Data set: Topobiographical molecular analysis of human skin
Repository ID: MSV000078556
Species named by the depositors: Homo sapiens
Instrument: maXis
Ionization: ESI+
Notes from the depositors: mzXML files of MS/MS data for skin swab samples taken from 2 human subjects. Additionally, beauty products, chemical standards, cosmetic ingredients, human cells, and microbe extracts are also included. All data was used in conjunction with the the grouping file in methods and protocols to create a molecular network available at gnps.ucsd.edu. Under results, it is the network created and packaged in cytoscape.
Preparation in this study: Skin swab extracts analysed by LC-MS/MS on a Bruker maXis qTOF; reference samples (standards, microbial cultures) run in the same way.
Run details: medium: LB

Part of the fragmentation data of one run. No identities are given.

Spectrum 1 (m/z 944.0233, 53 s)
masses: [824.590,885.790,920.492,940.982,942.154]
heights: [100,80,85,85,65]

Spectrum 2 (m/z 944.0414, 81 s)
masses: [511.900,515.728,758.695,825.270,867.494,880.294,894.002,899.081,913.385,940.896]
heights: [68,57,93,68,82,59,89,100,89,61]

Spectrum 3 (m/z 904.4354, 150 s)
masses: [130.087,234.149,271.160,348.165,638.881,749.710,804.355,825.190,845.967,904.442]
heights: [16,26,19,16,17,18,16,19,16,100]

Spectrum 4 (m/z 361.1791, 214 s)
masses: [200.165,212.166,223.115,240.143,241.141,258.157,315.172,326.144,327.142,361.176]
heights: [25,22,34,84,16,61,25,22,33,100]

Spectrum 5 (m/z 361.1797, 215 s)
masses: [205.107,212.165,223.116,240.141,241.139,258.159,259.154,326.141,343.170,361.176]
heights: [13,14,36,52,16,56,16,30,22,100]

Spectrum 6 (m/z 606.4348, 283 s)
masses: [230.191,461.164,488.847,507.415,518.152,555.171,559.195,575.028,592.573,606.438]
heights: [14,14,14,14,15,20,14,15,16,100]

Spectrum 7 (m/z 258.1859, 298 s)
masses: [130.065,136.919,158.056,172.078,173.073,212.172,215.129,216.953,228.887,258.186]
heights: [11,6,6,9,6,6,7,6,6,100]

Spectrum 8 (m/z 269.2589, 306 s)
masses: [115.904,122.936,125.029,159.064,184.839,213.940,214.071,238.073,267.158,269.259]
heights: [81,73,63,63,59,75,61,65,100,72]

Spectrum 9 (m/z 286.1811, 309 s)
masses: [106.085,117.056,158.062,180.087,183.069,184.072,196.973,199.960,206.884,286.180]
heights: [17,15,14,14,43,19,14,14,17,100]

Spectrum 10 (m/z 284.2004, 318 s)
masses: [130.067,132.977,184.073,186.091,187.088,200.103,237.083,241.955,277.882,284.202]
heights: [19,14,25,23,14,14,15,14,14,100]

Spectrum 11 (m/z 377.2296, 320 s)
masses: [199.067,201.897,209.118,288.201,302.107,304.184,357.937,359.191,359.300,377.228]
heights: [11,10,11,10,9,9,12,10,9,100]

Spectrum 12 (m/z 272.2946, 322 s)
masses: [109.938,120.045,121.049,159.069,160.061,172.076,184.073,232.842,247.134,270.189]
heights: [26,25,22,100,26,77,67,23,31,63]

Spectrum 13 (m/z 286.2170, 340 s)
masses: [130.067,158.061,159.069,160.067,172.075,183.064,184.077,185.077,284.199,286.216]
heights: [10,9,19,16,14,8,28,9,40,100]

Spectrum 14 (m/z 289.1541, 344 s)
masses: [119.001,177.025,214.916,228.872,233.096,272.878,285.075,286.213,287.222,289.156]
heights: [15,16,13,17,31,14,15,24,21,100]

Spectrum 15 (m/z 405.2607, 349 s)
masses: [196.853,224.074,297.235,305.118,309.098,323.229,348.131,380.067,396.792,405.266]
heights: [14,11,14,12,11,15,14,21,12,100]

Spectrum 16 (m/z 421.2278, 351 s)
masses: [145.035,167.087,209.081,307.241,322.115,359.225,386.214,403.228,405.235,421.231]
heights: [55,52,43,42,48,58,42,57,49,100]

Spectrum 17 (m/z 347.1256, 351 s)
masses: [131.087,148.812,206.835,231.173,233.158,248.816,319.092,329.241,331.017,347.127]
heights: [8,8,8,8,7,9,10,8,8,100]

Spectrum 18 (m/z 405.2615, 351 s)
masses: [202.103,214.910,237.224,282.871,343.210,361.226,361.266,383.113,393.956,405.261]
heights: [6,8,8,8,8,6,7,8,8,100]

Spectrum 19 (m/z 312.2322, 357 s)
masses: [120.043,159.067,160.074,173.073,184.074,185.996,186.083,268.161,269.100,312.233]
heights: [7,13,4,7,8,4,4,4,4,100]

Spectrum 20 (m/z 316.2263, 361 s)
masses: [159.067,175.020,184.072,200.117,210.851,255.038,270.181,298.216,314.281,316.227]
heights: [11,7,6,7,6,8,6,11,6,100]

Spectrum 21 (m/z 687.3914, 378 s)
masses: [98.073,315.108,331.075,375.189,395.274,396.279,503.245,541.328,560.366,687.394]
heights: [10,53,13,9,10,13,12,17,12,100]

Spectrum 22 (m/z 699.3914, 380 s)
masses: [211.126,237.129,315.107,357.183,405.261,407.277,408.277,503.234,672.594,699.391]
heights: [7,7,11,7,6,9,5,9,5,100]

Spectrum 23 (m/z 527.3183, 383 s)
masses: [211.131,283.148,358.189,371.841,381.250,382.265,389.100,394.248,507.500,527.316]
heights: [8,6,6,6,8,11,7,7,6,100]

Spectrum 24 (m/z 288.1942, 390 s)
masses: [170.994,188.074,206.881,223.110,233.085,240.198,250.170,276.045,286.179,288.195]
heights: [11,12,13,12,15,12,13,13,13,100]

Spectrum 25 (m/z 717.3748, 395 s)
masses: [124.990,177.009,237.114,245.032,519.225,537.220,565.264,571.323,619.302,717.377]
heights: [22,24,25,29,25,34,21,32,26,100]

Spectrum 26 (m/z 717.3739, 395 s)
masses: [245.029,269.102,373.154,519.200,529.225,538.228,573.027,618.298,619.287,717.367]
heights: [22,27,21,16,18,17,20,17,29,100]

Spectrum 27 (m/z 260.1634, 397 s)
masses: [125.911,146.061,147.065,157.011,162.058,175.057,188.071,242.906,258.145,260.164]
heights: [12,11,21,12,13,10,12,15,19,100]

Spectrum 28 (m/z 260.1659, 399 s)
masses: [118.061,146.058,147.063,175.059,184.074,188.068,201.976,209.116,229.148,260.164]
heights: [12,34,12,11,14,26,14,14,11,100]

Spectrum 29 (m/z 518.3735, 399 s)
masses: [147.070,261.047,276.786,367.734,483.217,490.004,493.789,498.991,507.491,518.374]
heights: [44,52,51,45,58,53,44,51,48,100]

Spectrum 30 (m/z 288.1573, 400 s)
masses: [131.049,169.036,188.063,202.089,204.104,222.908,240.171,286.084,286.182,286.241]
heights: [52,53,47,49,49,57,47,58,100,43]

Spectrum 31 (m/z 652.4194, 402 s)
masses: [255.142,255.160,273.169,295.277,449.258,511.399,512.394,513.395,516.080,536.419]
heights: [10,17,10,10,11,100,36,27,10,10]

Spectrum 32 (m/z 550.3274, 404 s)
masses: [178.936,272.195,302.165,408.276,409.108,467.292,500.508,508.387,527.990,529.005]
heights: [76,78,79,100,100,69,91,83,95,67]

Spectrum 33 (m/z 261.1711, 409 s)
masses: [104.050,118.066,137.891,158.060,175.057,188.071,224.992,247.074,258.150,261.173]
heights: [30,28,22,24,56,46,41,37,29,100]

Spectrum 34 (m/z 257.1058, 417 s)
masses: [92.052,146.060,160.986,175.065,188.070,192.913,193.090,209.088,239.098,257.103]
heights: [24,33,20,22,20,23,21,24,32,100]

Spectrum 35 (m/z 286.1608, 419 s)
masses: [98.976,188.082,209.095,221.090,233.082,237.113,237.159,267.160,268.139,281.134]
heights: [100,77,59,59,54,60,55,68,57,63]

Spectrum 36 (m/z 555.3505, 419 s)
masses: [239.159,240.094,283.138,357.187,358.195,409.287,410.300,427.294,488.715,555.349]
heights: [8,5,5,16,5,14,8,8,5,100]

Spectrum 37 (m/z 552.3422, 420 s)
masses: [201.005,267.167,295.167,326.205,357.187,392.320,409.283,527.995,548.756,550.628]
heights: [53,60,53,62,66,54,100,64,55,74]

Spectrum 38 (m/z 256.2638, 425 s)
masses: [103.089,132.899,166.930,170.002,186.186,198.943,214.910,237.089,254.127,256.261]
heights: [12,11,16,12,14,11,13,15,11,100]

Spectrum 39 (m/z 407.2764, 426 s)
masses: [191.103,193.043,234.840,275.114,294.078,341.223,364.750,390.761,401.249,407.276]
heights: [11,15,11,10,13,11,12,11,12,100]

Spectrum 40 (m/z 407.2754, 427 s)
masses: [211.129,214.864,229.154,295.202,296.204,307.890,311.116,323.197,324.135,407.276]
heights: [14,9,9,10,9,10,10,11,9,100]

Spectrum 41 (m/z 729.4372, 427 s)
masses: [238.174,315.107,316.110,437.323,446.824,459.244,508.849,583.370,641.770,729.444]
heights: [10,20,10,15,9,8,8,11,8,100]

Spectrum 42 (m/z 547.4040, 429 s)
masses: [109.033,203.108,293.179,294.180,295.186,311.190,312.193,329.200,330.203,547.402]
heights: [4,4,100,18,6,81,11,41,12,7]

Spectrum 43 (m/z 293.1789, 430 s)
masses: [110.977,111.086,121.095,135.080,146.081,195.177,263.134,277.192,279.047,293.180]
heights: [16,16,15,17,14,15,14,16,16,100]

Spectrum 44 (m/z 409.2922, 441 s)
masses: [211.129,219.059,239.159,313.080,321.144,322.307,393.231,394.227,407.279,409.293]
heights: [16,9,10,10,14,10,13,15,27,100]

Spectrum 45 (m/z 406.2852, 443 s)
masses: [171.137,172.139,222.143,235.154,287.003,291.200,299.193,312.218,372.052,398.342]
heights: [100,45,8,8,6,7,6,7,7,6]

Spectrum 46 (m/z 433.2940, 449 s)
masses: [127.146,224.989,258.128,276.885,332.223,375.085,382.004,409.192,430.174,433.289]
heights: [13,16,14,15,12,16,13,11,16,100]

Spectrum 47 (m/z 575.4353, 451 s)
masses: [124.998,159.029,307.195,308.195,325.205,325.276,326.208,327.236,343.212,532.570]
heights: [13,11,98,21,100,12,61,13,14,12]

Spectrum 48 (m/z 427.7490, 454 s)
masses: [154.937,244.026,307.201,307.248,332.288,337.175,392.414,403.219,422.228,425.288]
heights: [10,10,13,10,11,11,10,12,11,100]

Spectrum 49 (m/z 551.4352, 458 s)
masses: [155.011,257.251,294.044,295.193,313.205,314.211,331.215,332.221,404.355,551.431]
heights: [11,16,13,100,65,15,49,25,11,15]

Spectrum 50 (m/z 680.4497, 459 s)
masses: [91.055,107.087,135.114,227.165,313.276,378.970,539.433,540.439,550.677,639.453]
heights: [9,11,14,18,17,10,100,70,9,12]

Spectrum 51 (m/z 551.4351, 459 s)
masses: [295.193,296.200,312.074,313.205,314.209,315.209,331.217,349.260,355.066,371.094]
heights: [69,33,17,100,27,20,93,16,21,22]

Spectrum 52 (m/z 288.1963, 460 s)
masses: [104.048,130.065,135.059,146.062,148.074,185.885,188.072,230.934,286.176,288.195]
heights: [7,7,8,12,8,7,19,8,10,100]

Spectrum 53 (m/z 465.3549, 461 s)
masses: [195.858,313.206,315.209,318.949,334.693,339.315,370.140,373.312,421.200,465.355]
heights: [11,10,11,10,13,11,10,11,11,100]

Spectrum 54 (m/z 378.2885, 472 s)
masses: [146.184,245.156,250.941,321.216,323.226,339.227,341.237,359.249,371.282,378.289]
heights: [13,17,13,14,28,16,22,19,13,100]

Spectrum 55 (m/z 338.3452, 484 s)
masses: [95.082,135.111,160.958,198.190,227.103,304.307,313.196,319.302,336.320,338.341]
heights: [14,14,16,13,14,14,14,48,14,100]

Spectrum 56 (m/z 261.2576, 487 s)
masses: [104.050,129.055,146.066,147.066,175.061,188.071,200.869,203.100,230.104,239.142]
heights: [54,44,79,100,72,44,31,44,39,43]

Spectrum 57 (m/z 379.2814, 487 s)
masses: [137.061,195.043,222.161,251.166,275.104,335.225,337.248,353.236,355.257,379.281]
heights: [8,9,8,9,9,29,9,23,8,100]

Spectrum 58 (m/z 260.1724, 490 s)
masses: [146.059,147.058,147.075,155.076,172.075,175.059,188.069,253.196,257.116,258.139]
heights: [100,42,58,48,48,48,41,43,42,41]

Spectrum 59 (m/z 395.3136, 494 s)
masses: [113.997,133.942,222.125,246.147,249.120,307.255,313.214,331.122,393.179,395.313]
heights: [8,6,8,6,6,6,7,8,7,100]

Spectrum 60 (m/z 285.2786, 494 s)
masses: [125.094,130.065,146.061,158.060,174.045,186.054,187.058,188.072,188.142,229.100]
heights: [37,42,70,36,46,61,66,100,41,39]
